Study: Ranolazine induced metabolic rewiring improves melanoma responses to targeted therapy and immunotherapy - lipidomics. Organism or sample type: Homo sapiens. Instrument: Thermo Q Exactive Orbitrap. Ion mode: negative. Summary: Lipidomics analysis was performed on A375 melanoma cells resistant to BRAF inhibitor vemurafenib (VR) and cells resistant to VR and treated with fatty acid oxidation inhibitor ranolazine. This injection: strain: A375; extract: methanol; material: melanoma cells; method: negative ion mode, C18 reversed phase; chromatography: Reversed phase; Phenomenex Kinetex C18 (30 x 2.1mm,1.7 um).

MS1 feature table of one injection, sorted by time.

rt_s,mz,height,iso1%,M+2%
2,355.177,5.1e3,-,-
3,241.119,7.3e3,-,-
4,128.071,5.6e3,-,-
4,225.025,5.3e3,-,-
4,391.297,5.0e3,-,-
5,221.104,7.8e3,-,-
5,266.151,6.9e3,-,-
5,301.906,4.9e3,-,-
5,134.071,6.8e3,-,-
5,252.135,6.6e3,-,-
5,163.039,6.4e3,-,-
6,191.128,1.9e4,-,-
6,142.086,7.4e3,-,-
6,186.077,6.2e3,-,-
6,228.169,6.0e3,-,-
6,249.136,5.8e3,-,-
6,332.208,7.8e3,-,-
6,301.130,7.8e3,-,-
6,237.124,7.1e3,-,-
6,140.034,7.0e3,-,-
6,329.234,7.0e3,-,-
6,166.050,6.2e3,-,-
6,158.071,5.7e3,-,-
6,132.044,5.5e3,-,-
6,189.979,6.5e3,-,-
6,199.851,6.0e3,-,-
7,198.077,8.6e3,-,-
7,237.150,7.3e3,-,-
7,143.990,7.0e3,-,-
7,130.058,6.8e3,-,-
7,285.171,6.6e3,-,-
7,297.135,6.4e3,-,-
7,303.855,5.7e3,-,-
8,192.102,5.8e3,-,-
8,177.066,7.0e3,-,-
8,236.870,6.2e3,-,-
8,593.123,5.8e3,-,-
8,170.093,5.3e3,-,-
9,226.120,7.5e3,-,-
9,293.176,6.6e3,-,-
